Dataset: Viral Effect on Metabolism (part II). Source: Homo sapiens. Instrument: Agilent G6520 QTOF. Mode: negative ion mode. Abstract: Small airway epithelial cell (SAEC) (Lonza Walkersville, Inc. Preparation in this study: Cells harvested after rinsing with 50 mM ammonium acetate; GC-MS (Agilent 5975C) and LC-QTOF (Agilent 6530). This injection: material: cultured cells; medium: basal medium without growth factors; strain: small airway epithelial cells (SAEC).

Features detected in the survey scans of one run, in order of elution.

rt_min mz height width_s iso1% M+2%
17.97 622.990 1.3e3 11 - -
18.00 171.138 1.7e3 175 - -
18.00 487.280 1.6e3 119 - -
18.00 255.025 1.3e3 89 - -
18.02 284.267 2.0e3 304 - -
18.02 337.233 1.2e3 97 - -
18.04 475.296 1.2e3 6 - -
18.05 210.915 2.0e3 82 - -
18.05 176.929 1.4e3 81 - -
18.05 445.280 1.2e3 8 - -
18.07 391.250 1.5e3 31 - -
18.09 235.183 1.1e3 16 - -
18.09 533.252 1.0e3 7 - -
18.10 198.956 1.1e3 12 - -
18.10 220.065 1.0e3 56 - -
18.12 184.986 3.0e3 10 - -
18.12 249.020 2.4e3 9 - -
18.14 276.222 2.3e3 120 - -
18.15 249.023 2.7e3 73 - -
18.15 129.019 2.6e3 11 - -
18.17 489.277 2.1e3 31 - -
18.17 235.181 1.1e3 45 - -
18.17 310.899 1.0e3 53 - -
18.19 461.284 1.7e3 15 - -
18.19 271.081 1.1e3 33 - -
18.19 565.323 1.0e3 41 - -
18.20 297.201 1.4e3 46 - -
18.22 609.352 1.5e3 77 - -
18.24 423.280 1.6e3 9 - -
18.24 325.021 1.2e3 59 - -
18.24 419.269 1.2e3 12 - -
18.24 417.268 1.1e3 50 - -
18.27 477.326 1.3e3 24 - -
18.27 608.383 1.2e3 240 - -
18.29 475.298 1.5e3 61 - -
18.30 432.266 1.7e3 147 - -
18.30 263.040 1.4e3 41 - -
18.32 582.369 2.5e3 496 - -
18.32 188.939 2.1e3 34 - -
18.32 271.026 1.5e3 8 - -
18.32 418.247 1.2e3 42 - -
18.32 291.213 1.0e3 14 - -
18.34 297.199 1.5e3 14 - -
18.34 423.990 1.2e3 12 - -
18.34 61.989 1.2e3 39 - -
18.35 232.178 1.0e3 54 - -
18.37 133.000 1.1e3 7 - -
18.39 275.105 1.2e3 45 - -
18.40 174.059 1.9e3 284 - -
18.42 474.280 1.2e3 36 - -
18.45 237.091 1.0e3 58 - -
18.47 156.948 2.0e3 38 - -
18.49 473.282 3.1e3 429 - -
18.52 514.297 1.2e3 23 - -
18.52 485.258 1.0e3 55 - -
18.55 186.986 1.4e3 18 - -
18.57 325.018 1.4e3 18 - -
18.59 489.277 1.8e3 14 - -
18.60 271.024 1.4e3 25 - -
18.60 176.932 1.1e3 13 - -
18.62 424.975 2.4e3 11 - -
18.62 440.948 1.3e3 11 - -
18.64 445.287 1.3e3 32 - -
18.65 271.082 1.2e3 29 - -
18.65 485.250 1.0e3 8 - -
18.67 448.271 1.6e3 120 - -
18.70 158.926 1.8e3 12 - -
18.70 408.010 1.5e3 13 - -
18.72 440.038 2.1e3 13 - -
18.72 463.020 1.2e3 11 - -
18.72 235.180 1.2e3 47 - -
18.72 529.988 1.0e3 13 - -
18.74 469.984 3.1e3 12 - -
18.74 485.961 2.9e3 11 - -
18.74 853.049 1.9e3 9 - -
18.75 525.973 1.7e3 8 - -
18.75 134.047 1.2e3 13 - -
18.75 875.030 1.1e3 9 38 -
18.82 233.923 1.2e3 45 - -
18.84 565.318 1.0e3 14 - -
18.85 220.888 1.4e3 10 - -
18.87 275.106 1.3e3 35 - -
18.90 461.286 1.8e3 38 - -
18.90 253.068 1.5e3 57 - -
18.90 297.202 1.3e3 70 - -
18.90 409.279 1.3e3 198 - -
18.90 624.407 1.2e3 100 - -
18.90 417.271 1.1e3 36 - -
18.92 463.289 1.9e3 49 - -
18.92 487.279 1.5e3 22 - -
18.92 301.235 1.2e3 39 - -
18.92 325.023 1.2e3 11 - -
18.94 474.282 1.2e3 8 - -
18.94 198.955 1.0e3 34 - -
18.95 592.329 1.0e3 67 62 -
19.00 196.994 1.6e3 90 - -
19.00 176.930 1.5e3 22 - -
19.00 220.887 1.3e3 35 - -
19.04 253.073 1.5e3 10 - -
19.04 132.997 1.3e3 63 - -
19.05 248.973 2.8e3 79 - -
19.05 477.332 1.3e3 53 - -
19.09 489.276 1.9e3 51 - -
19.09 188.940 1.6e3 72 - -
19.09 474.286 1.1e3 17 - -
19.10 220.888 1.4e3 10 - -
19.10 312.988 1.1e3 20 - -
19.12 197.033 1.0e3 9 - -
19.12 406.247 1.0e3 78 - -
19.15 418.247 1.1e3 23 - -
19.15 271.080 1.1e3 31 - -
19.15 511.265 1.0e3 16 - -
19.17 583.342 1.2e3 11 - -
19.19 249.022 2.4e3 10 - -
19.19 235.179 1.1e3 6 - -
19.19 318.148 1.1e3 61 - -
19.20 263.037 1.5e3 111 - -
19.22 116.997 1.2e3 24 - -
19.22 445.286 1.1e3 19 - -
19.24 176.930 1.3e3 17 - -
19.24 196.061 1.1e3 10 - -
19.25 216.051 2.8e3 9 - -
19.25 364.025 1.7e3 11 - -
19.27 380.001 2.2e3 10 - -
19.27 167.025 2.2e3 25 - -
19.27 368.998 2.0e3 12 - -
19.29 423.276 1.9e3 106 - -
19.30 172.062 1.9e3 8 - -
19.30 957.972 1.5e3 4 - -
19.30 253.216 1.2e3 64 - -
19.30 291.214 1.1e3 69 - -
19.32 281.249 1.0e3 26 - -
19.34 249.026 2.3e3 17 - -
19.35 360.970 3.2e3 12 - -
19.35 376.944 1.9e3 10 - -
19.35 365.231 1.7e3 75 - -
19.37 241.011 1.7e3 15 - -
19.40 270.877 1.0e3 10 - -
19.42 192.903 1.5e3 165 - -
19.42 253.071 1.4e3 6 - -
19.42 176.932 1.1e3 11 - -
19.42 301.235 1.1e3 48 - -
19.44 132.997 1.4e3 294 - -
19.44 235.182 1.3e3 33 - -
19.47 249.021 2.6e3 21 - -
19.47 176.980 1.2e3 78 - -
19.50 318.261 2.7e3 291 - -
19.52 463.996 2.6e3 12 22 -
19.52 499.275 1.0e3 19 - -
19.52 291.098 1.0e3 7 - -
19.54 450.314 2.2e3 157 - -
19.54 325.019 1.3e3 77 - -
19.55 403.555 1.7e3 10 - -
19.55 461.287 1.6e3 54 - -
19.55 479.970 1.4e3 12 - -
19.57 808.117 1.9e3 11 35 -
19.57 275.106 1.1e3 15 - -
19.59 474.284 1.1e3 34 - -
19.60 241.217 1.0e3 59 - -
19.60 352.856 1.0e3 23 - -
19.62 364.237 2.0e3 332 - -
19.62 365.237 1.7e3 6 - -
19.62 477.327 1.3e3 21 - -
19.64 209.069 1.6e3 107 - -
19.64 591.333 1.4e3 53 - -
19.65 609.351 1.7e3 58 - -
19.65 192.903 1.6e3 42 - -
19.65 297.201 1.5e3 119 - -
19.65 487.281 1.5e3 46 - -
19.65 359.201 1.3e3 135 - -
19.67 209.071 1.4e3 6 - -
19.67 134.972 1.3e3 137 - -
19.67 220.887 1.0e3 8 - -
19.69 198.955 1.1e3 10 - -
19.72 476.335 3.0e3 377 - -
19.72 365.231 1.8e3 15 - -
19.72 235.179 1.0e3 10 - -
19.74 261.124 1.3e3 7 - -
19.74 624.408 1.0e3 21 - -
19.75 391.250 1.6e3 176 - -
19.75 186.981 1.5e3 17 - -
19.75 220.888 1.3e3 118 - -
19.75 499.276 1.1e3 38 - -
19.77 292.891 2.6e3 67 - -
19.77 210.916 2.3e3 143 - -
19.77 599.377 2.0e3 415 - -
19.79 249.027 2.6e3 7 - -
19.79 253.068 1.7e3 19 - -
19.79 205.053 1.2e3 42 - -
19.80 196.994 1.7e3 41 - -
19.80 477.331 1.3e3 40 - -
19.82 365.233 1.7e3 30 - -
19.82 475.298 1.3e3 77 - -
19.84 402.009 1.2e3 11 - -
19.84 304.169 1.1e3 17 - -
19.85 489.278 1.7e3 9 - -
19.85 255.023 1.0e3 30 - -
19.87 519.931 1.2e3 11 - -
19.87 275.103 1.1e3 16 - -
19.89 271.082 1.3e3 34 - -
